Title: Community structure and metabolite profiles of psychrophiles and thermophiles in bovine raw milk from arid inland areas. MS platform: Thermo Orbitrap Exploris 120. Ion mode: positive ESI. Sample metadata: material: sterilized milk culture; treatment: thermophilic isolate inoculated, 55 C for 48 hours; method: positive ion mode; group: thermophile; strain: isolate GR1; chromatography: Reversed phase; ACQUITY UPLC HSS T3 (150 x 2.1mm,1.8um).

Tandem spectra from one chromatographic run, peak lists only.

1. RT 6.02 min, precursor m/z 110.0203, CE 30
110.020 <100>; 87.004 <36>; 42.034 <18>
88.004 <16>; 77.999 <16>; 100.011 <6>
98.014 <5>; 89.008 <4>; 97.010 <4>
99.014 <3>; 91.006 <3>; 90.008 <3>
68.993 <2>; 78.999 <2>; 86.007 <2>
59.049 <1>; 96.009 <1>; 107.020 <1>

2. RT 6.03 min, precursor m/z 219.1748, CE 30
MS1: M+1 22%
219.175 <100>; 203.143 <13>; 176.153 <3>

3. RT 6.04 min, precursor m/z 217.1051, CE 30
217.105 <100>; 97.141 <7>; 69.576 <6>
58.281 <6>; 155.922 <6>; 58.818 <5>

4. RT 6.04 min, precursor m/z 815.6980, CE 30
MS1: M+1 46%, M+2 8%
184.074 <100>; 185.077 <7>; 86.097 <5>
125.000 <3>; 186.078 <2>; 104.107 <1>

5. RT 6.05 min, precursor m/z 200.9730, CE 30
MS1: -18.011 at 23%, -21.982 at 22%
108.174 <100>; 104.269 <97>; 77.632 <86>
165.562 <84>; 101.304 <77>; 150.100 <77>
47.934 <74>

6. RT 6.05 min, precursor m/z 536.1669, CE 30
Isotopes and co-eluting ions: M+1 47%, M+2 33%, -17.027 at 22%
299.063 <100>; 167.056 <29>; 344.977 <24>
149.045 <22>; 281.052 <21>; 300.063 <17>
415.038 <17>; 359.030 <14>; 91.058 <12>
190.072 <9>; 239.096 <9>; 73.047 <9>
114.074 <9>; 367.993 <8>; 322.079 <7>
223.064 <7>; 416.038 <5>; 221.085 <5>

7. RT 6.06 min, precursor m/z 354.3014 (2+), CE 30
258.171 <100>; 311.294 <81>; 368.353 <81>
123.117 <66>; 103.076 <65>; 308.902 <32>
140.144 <31>; 397.308 <28>; 312.300 <26>
102.092 <16>; 369.356 <16>; 84.081 <14>
81.070 <13>; 259.176 <12>; 538.175 <12>
285.010 <12>; 137.631 <10>; 191.646 <9>

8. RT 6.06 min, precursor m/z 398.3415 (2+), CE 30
184.074 <100>; 264.270 <54>; 86.097 <9>
265.272 <8>; 123.117 <6>; 109.101 <5>
125.001 <4>; 184.095 <4>; 244.648 <4>
121.065 <4>; 358.628 <3>; 161.134 <3>
151.985 <3>; 119.086 <3>; 325.966 <3>
149.133 <3>

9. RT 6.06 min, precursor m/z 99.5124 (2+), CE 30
59.061 <100>; 101.071 <16>; 60.045 <11>
53.392 <4>; 117.136 <4>; 74.920 <4>
122.985 <3>; 91.384 <3>; 87.523 <3>

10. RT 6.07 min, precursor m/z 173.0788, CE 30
173.079 <100>; 70.999 <15>

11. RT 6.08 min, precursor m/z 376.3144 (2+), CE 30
102.092 <100>; 368.353 <65>; 123.117 <44>
302.197 <42>; 311.295 <39>; 369.357 <16>
568.458 <16>; 81.070 <12>; 312.299 <7>
441.332 <6>; 376.316 <6>; 84.081 <6>
103.095 <5>; 128.107 <4>; 424.312 <4>
124.121 <4>; 588.938 <3>; 315.987 <3>

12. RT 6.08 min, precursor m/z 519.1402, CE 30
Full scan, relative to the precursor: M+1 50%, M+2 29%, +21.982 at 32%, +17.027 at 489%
299.063 <100>; 149.045 <43>; 344.977 <33>
167.056 <32>; 281.053 <28>; 361.195 <21>
73.047 <19>; 300.064 <19>; 91.058 <18>
114.074 <14>; 359.029 <14>; 225.044 <9>
217.008 <9>; 239.096 <9>

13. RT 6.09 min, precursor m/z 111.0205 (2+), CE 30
88.503 <100>; 100.011 <89>; 99.513 <64>
111.021 <48>; 88.004 <48>; 87.004 <46>
91.006 <44>; 79.498 <32>; 98.512 <29>
89.507 <29>; 77.999 <18>; 100.510 <17>
90.507 <14>; 113.964 <13>; 89.002 <13>
97.010 <12>; 116.962 <8>; 115.964 <7>

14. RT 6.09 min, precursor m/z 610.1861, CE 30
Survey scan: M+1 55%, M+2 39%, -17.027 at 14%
355.072 <100>; 285.011 <87>; 73.047 <50>
299.063 <50>; 91.058 <40>; 239.095 <39>
221.085 <29>; 149.045 <24>; 344.979 <20>
497.279 <17>; 114.074 <16>; 356.072 <15>
400.986 <15>; 418.997 <14>; 167.057 <13>
281.052 <12>; 440.209 <12>; 132.927 <9>

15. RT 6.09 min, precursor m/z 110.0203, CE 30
110.020 <100>; 87.004 <36>; 42.034 <19>
88.004 <16>; 77.999 <15>; 98.014 <6>
89.009 <5>; 100.011 <4>; 97.010 <3>
90.008 <3>; 91.006 <3>; 99.014 <3>
68.993 <2>; 78.999 <2>; 86.007 <2>
59.049 <1>; 69.070 <1>; 107.020 <1>

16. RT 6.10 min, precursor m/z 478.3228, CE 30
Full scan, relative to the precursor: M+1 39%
478.323 <100>; 337.275 <1>

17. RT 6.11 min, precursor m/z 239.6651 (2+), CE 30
217.634 <100>; 218.136 <39>; 225.145 <15>
239.665 <13>; 225.649 <7>; 89.060 <6>
165.104 <5>; 218.636 <4>; 78.480 <3>
79.006 <3>; 53.081 <3>; 212.984 <3>
90.615 <2>

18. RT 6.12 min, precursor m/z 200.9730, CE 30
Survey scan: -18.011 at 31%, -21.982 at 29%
159.119 <100>; 84.910 <80>; 106.915 <79>

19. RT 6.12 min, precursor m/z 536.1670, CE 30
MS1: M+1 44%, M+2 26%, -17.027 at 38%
299.063 <100>; 149.045 <30>; 281.052 <28>
167.056 <27>; 344.978 <24>; 415.037 <17>
359.031 <16>; 300.063 <15>; 73.047 <14>
282.280 <10>; 91.058 <9>; 223.064 <8>
239.096 <7>; 190.072 <7>; 416.036 <6>
221.086 <6>; 322.080 <6>; 114.074 <6>

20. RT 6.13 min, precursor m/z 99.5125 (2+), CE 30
59.061 <100>; 101.071 <13>; 60.045 <11>
55.054 <4>; 83.086 <4>; 47.207 <4>
49.385 <3>; 55.552 <3>

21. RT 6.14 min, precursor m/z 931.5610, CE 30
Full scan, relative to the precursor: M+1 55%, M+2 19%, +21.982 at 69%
565.247 <100>; 566.252 <88>; 593.242 <32>
621.235 <27>; 653.262 <26>; 567.262 <16>
594.249 <11>; 561.211 <11>; 625.268 <11>
622.245 <10>; 517.225 <9>; 654.275 <8>
844.552 <7>; 620.229 <7>; 635.255 <6>
535.233 <5>; 579.223 <5>; 816.560 <4>

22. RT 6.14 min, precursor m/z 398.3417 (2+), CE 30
184.074 <100>; 264.269 <63>; 265.273 <10>
86.096 <7>; 97.102 <5>; 185.078 <5>
161.133 <5>; 95.086 <4>; 329.395 <4>
681.051 <3>; 125.000 <3>; 639.225 <3>
88.068 <3>; 147.117 <3>; 467.248 <3>

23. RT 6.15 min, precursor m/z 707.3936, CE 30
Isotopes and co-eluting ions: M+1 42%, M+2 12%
707.392 <100>; 495.267 <78>; 551.330 <49>
607.395 <15>; 184.074 <12>; 439.204 <10>
337.178 <4>; 663.456 <1>

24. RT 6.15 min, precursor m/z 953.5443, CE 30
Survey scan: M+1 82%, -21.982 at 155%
643.218 <100>; 587.229 <95>; 588.235 <65>
675.244 <56>; 571.235 <34>; 615.222 <34>
601.206 <33>; 515.208 <25>; 644.223 <21>
584.206 <13>; 676.248 <13>; 616.227 <12>
589.239 <11>; 529.219 <10>; 625.210 <9>
599.225 <8>; 581.218 <7>; 597.214 <7>

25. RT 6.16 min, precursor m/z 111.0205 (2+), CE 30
88.503 <100>; 100.011 <73>; 87.004 <56>
99.513 <53>; 88.004 <50>; 79.498 <35>
91.006 <33>; 98.512 <33>; 111.020 <29>
77.999 <28>; 89.507 <26>; 113.964 <17>
100.510 <16>; 90.507 <14>; 97.010 <13>
89.002 <11>; 69.070 <9>; 116.962 <8>

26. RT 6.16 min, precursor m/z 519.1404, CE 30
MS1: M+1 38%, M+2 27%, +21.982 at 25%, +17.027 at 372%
299.062 <100>; 149.046 <34>; 344.978 <29>
281.051 <27>; 167.056 <27>; 73.047 <22>
361.195 <20>; 91.058 <15>; 300.065 <15>
359.030 <10>; 184.074 <9>; 239.096 <7>
322.079 <7>; 225.045 <7>; 114.073 <6>
190.073 <6>; 362.195 <6>; 275.703 <5>

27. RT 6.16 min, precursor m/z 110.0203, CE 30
87.004 <100>; 77.999 <42>; 110.020 <33>
88.004 <33>; 42.034 <31>; 98.014 <9>
89.009 <8>; 97.010 <7>; 100.011 <5>
99.014 <5>; 96.010 <4>; 69.070 <4>
86.007 <4>; 91.006 <3>; 68.994 <3>
78.999 <3>; 90.009 <2>; 77.001 <2>

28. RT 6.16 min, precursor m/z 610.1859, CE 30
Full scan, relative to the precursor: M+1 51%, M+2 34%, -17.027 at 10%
355.072 <100>; 285.011 <65>; 73.047 <50>
299.063 <43>; 91.058 <34>; 221.086 <34>
239.095 <32>; 418.996 <22>; 400.986 <20>
356.072 <18>; 149.046 <18>; 114.074 <16>
344.976 <15>; 497.271 <15>; 286.011 <15>
167.056 <14>; 281.053 <12>; 441.210 <11>

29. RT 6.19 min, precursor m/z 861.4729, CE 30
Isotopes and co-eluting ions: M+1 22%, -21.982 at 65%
861.474 <100>; 833.477 <6>; 832.477 <5>
834.472 <1>; 184.075 <1>; 832.665 <1>
755.399 <1>; 583.426 <1>; 734.410 <1>
775.828 <1>

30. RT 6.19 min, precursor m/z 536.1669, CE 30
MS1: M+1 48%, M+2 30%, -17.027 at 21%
299.063 <100>; 167.056 <29>; 344.978 <23>
149.045 <22>; 281.052 <21>; 300.063 <17>
415.038 <16>; 359.030 <13>; 91.058 <13>
73.047 <11>; 190.072 <9>; 239.096 <9>
322.079 <8>; 114.074 <7>; 223.064 <7>
367.994 <6>; 221.085 <5>; 225.043 <4>
